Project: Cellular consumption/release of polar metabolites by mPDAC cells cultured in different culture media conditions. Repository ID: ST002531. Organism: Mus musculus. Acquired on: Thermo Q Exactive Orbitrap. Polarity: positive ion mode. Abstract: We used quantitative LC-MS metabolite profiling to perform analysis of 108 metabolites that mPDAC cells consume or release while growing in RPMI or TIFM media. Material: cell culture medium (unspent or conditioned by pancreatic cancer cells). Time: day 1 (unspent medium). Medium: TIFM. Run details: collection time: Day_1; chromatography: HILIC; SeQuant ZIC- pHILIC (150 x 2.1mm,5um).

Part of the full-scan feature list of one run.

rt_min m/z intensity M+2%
6.71 291.071 6.7e6 -
6.71 118.104 2.0e6 -
6.71 118.078 1.8e6 -
6.73 118.075 2.7e6 -
6.73 118.106 1.2e6 -
6.75 118.102 2.5e6 -
6.75 295.059 2.1e6 -
6.75 138.049 2.1e6 -
6.75 118.096 2.0e6 -
6.75 118.067 1.2e6 -
6.75 307.045 9.9e5 -
6.77 332.097 1.7e6 -
6.79 141.034 8.1e6 -
6.79 372.152 1.4e6 -
6.81 418.140 1.6e6 -
6.81 104.053 1.5e6 -
6.81 473.179 1.1e6 -
6.83 138.049 1.5e6 -
6.89 150.059 1.6e8 4
6.89 155.076 2.5e6 -
6.89 104.053 1.5e6 -
6.89 151.058 1.0e6 -
6.91 133.032 2.0e7 3
6.93 205.098 3.0e7 -
6.95 188.071 1.9e7 -
7.07 112.051 1.3e6 -
7.09 104.071 1.1e7 -
7.15 112.051 3.1e6 -
7.19 135.067 2.8e6 -
7.19 266.076 1.0e6 -
7.21 130.050 1.7e6 -
7.23 244.094 3.5e7 1
7.23 112.051 4.2e6 -
7.23 487.180 2.2e6 4
7.33 165.097 1.2e7 -
7.33 147.087 4.4e6 -
7.33 130.050 1.5e6 -
7.37 189.088 6.1e6 -
7.37 211.070 2.8e6 -
7.43 104.071 1.2e7 -
